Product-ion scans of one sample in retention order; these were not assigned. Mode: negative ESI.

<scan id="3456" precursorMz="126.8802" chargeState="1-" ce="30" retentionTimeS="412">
<moz>79.097 95.022 126.880</moz>
<height>5 6 100</height>
</scan>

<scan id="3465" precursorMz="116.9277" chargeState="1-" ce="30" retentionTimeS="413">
<moz>53.083 59.013 66.008 73.028 90.009 99.925 100.926 116.928</moz>
<height>1 2 4 4 1 22 1 100</height>
</scan>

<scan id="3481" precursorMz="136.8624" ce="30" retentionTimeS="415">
<moz>59.002 92.919 93.034 103.969 108.021 108.937 136.862</moz>
<height>3 72 7 3 6 3 100</height>
</scan>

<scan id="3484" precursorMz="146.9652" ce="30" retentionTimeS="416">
<moz>61.987 87.924 102.948 118.965</moz>
<height>100 25 19 5</height>
</scan>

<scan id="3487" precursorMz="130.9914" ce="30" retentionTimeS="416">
<moz>61.987</moz>
<height>100</height>
</scan>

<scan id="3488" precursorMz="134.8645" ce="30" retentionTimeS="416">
<moz>90.924 91.922 134.865</moz>
<height>2 2 100</height>
</scan>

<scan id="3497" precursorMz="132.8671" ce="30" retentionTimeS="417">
<moz>61.987 68.995 81.079 91.085 112.985 115.003 115.112 118.148 127.958 132.867</moz>
<height>4 22 1 1 6 1 1 1 1 100</height>
</scan>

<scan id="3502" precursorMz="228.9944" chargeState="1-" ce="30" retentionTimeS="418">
<moz>57.998 61.987 96.014 107.062 112.985 138.964 154.959 165.203 165.215 182.955 202.055 210.950</moz>
<height>11 17 11 12 66 71 16 24 13 100 13 22</height>
</scan>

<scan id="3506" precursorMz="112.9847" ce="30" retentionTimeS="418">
<moz>68.995</moz>
<height>100</height>
</scan>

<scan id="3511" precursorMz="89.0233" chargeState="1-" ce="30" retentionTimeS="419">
<moz>54.769 63.976 74.057 89.023</moz>
<height>2 2 3 100</height>
</scan>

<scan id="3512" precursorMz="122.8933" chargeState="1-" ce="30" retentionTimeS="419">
<moz>61.987 76.969 85.864 122.894</moz>
<height>16 15 16 100</height>
</scan>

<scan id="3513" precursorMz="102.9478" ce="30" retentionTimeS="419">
<moz>57.033 59.013 61.987 83.061 87.924</moz>
<height>16 39 23 18 100</height>
</scan>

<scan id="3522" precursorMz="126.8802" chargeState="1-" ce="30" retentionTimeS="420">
<moz>89.890 126.880</moz>
<height>4 100</height>
</scan>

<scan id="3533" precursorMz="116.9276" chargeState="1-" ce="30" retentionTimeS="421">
<moz>59.013 66.008 73.028 73.961 90.009 97.866 99.925 100.924 116.928</moz>
<height>2 7 2 1 1 1 25 2 100</height>
</scan>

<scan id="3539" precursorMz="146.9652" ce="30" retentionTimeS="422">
<moz>61.987 87.924 102.948 118.966</moz>
<height>100 22 16 5</height>
</scan>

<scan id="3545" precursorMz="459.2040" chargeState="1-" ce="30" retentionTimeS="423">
<moz>110.014 111.891 156.000 163.979 165.196 165.208 168.000 174.956 192.051</moz>
<height>63 66 67 73 100 85 72 75 93</height>
</scan>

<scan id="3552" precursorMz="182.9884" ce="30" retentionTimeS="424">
<moz>57.974 68.995 94.916 112.985</moz>
<height>7 60 6 100</height>
</scan>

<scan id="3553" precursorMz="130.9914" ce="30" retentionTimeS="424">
<moz>61.987</moz>
<height>100</height>
</scan>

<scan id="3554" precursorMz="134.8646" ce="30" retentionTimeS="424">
<moz>79.075 90.923 134.865</moz>
<height>1 1 100</height>
</scan>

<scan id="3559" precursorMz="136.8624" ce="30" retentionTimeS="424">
<moz>67.962 87.925 92.919 93.033 108.021 136.862</moz>
<height>3 3 75 18 6 100</height>
</scan>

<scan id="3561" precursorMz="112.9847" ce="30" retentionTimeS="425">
<moz>68.995 112.984</moz>
<height>100 3</height>
</scan>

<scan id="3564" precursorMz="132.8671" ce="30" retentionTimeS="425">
<moz>61.987 63.991 68.995 112.985 132.867</moz>
<height>2 1 23 7 100</height>
</scan>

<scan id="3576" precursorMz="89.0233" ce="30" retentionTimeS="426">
<moz>53.218 89.023</moz>
<height>3 100</height>
</scan>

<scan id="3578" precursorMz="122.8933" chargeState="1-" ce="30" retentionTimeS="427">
<moz>52.066 72.035 82.887 94.979 95.013 112.916 122.893</moz>
<height>11 11 10 15 12 13 100</height>
</scan>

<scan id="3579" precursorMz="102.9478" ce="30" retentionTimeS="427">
<moz>59.013 61.987 87.924</moz>
<height>31 29 100</height>
</scan>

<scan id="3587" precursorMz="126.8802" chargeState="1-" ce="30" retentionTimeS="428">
<moz>83.035 126.880</moz>
<height>6 100</height>
</scan>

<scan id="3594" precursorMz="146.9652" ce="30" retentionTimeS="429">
<moz>61.987 87.924 102.948 118.965</moz>
<height>100 18 14 4</height>
</scan>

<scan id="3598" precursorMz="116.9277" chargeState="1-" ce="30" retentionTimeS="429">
<moz>59.013 66.009 69.954 73.028 99.925 116.928</moz>
<height>1 8 1 4 24 100</height>
</scan>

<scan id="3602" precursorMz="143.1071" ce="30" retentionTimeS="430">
<moz>76.049 79.956 86.920 90.121 143.107</moz>
<height>7 81 8 6 100</height>
</scan>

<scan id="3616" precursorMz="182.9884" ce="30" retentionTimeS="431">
<moz>57.974 68.995 94.916 112.985</moz>
<height>7 59 3 100</height>
</scan>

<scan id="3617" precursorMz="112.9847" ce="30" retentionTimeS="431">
<moz>68.995</moz>
<height>100</height>
</scan>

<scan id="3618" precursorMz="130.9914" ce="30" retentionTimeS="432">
<moz>61.987</moz>
<height>100</height>
</scan>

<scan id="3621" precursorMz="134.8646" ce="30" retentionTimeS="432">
<moz>76.906 91.922 98.862 134.865</moz>
<height>1 1 1 100</height>
</scan>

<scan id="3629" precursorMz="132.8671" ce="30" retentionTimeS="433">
<moz>50.908 61.987 68.995 97.942 103.082 112.985 132.867</moz>
<height>1 2 26 1 1 9 100</height>
</scan>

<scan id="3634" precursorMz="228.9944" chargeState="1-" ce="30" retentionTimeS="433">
<moz>61.987 68.995 90.900 112.985 149.042 154.961 165.187 165.199 172.933 182.955</moz>
<height>25 15 12 100 12 16 15 24 14 56</height>
</scan>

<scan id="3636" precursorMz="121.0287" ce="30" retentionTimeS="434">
<moz>61.027 61.987 93.033 121.029</moz>
<height>4 9 20 100</height>
</scan>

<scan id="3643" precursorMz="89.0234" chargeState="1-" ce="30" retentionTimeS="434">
<moz>56.079 59.012 67.005 89.023</moz>
<height>3 3 3 100</height>
</scan>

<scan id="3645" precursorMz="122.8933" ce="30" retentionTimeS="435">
<moz>72.473 95.013 122.893</moz>
<height>16 19 100</height>
</scan>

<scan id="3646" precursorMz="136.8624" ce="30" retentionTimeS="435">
<moz>57.013 92.919 93.034 109.051 136.862</moz>
<height>2 61 14 3 100</height>
</scan>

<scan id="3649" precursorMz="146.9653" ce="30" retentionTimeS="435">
<moz>61.987 87.924 102.948 118.965</moz>
<height>100 18 13 4</height>
</scan>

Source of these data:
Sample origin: Homo sapiens
MS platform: Thermo Q Exactive Orbitrap
Sample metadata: strain: 5637 bladder cancer cell line; time: 24 h; material: cultured cells; method: negative mode, reversed phase; treatment: Hypoxia plus glucose restriction; chromatography: Reversed phase; Acquity UPLC HSS T3 (150 x 2.1mm,1.8um)
Data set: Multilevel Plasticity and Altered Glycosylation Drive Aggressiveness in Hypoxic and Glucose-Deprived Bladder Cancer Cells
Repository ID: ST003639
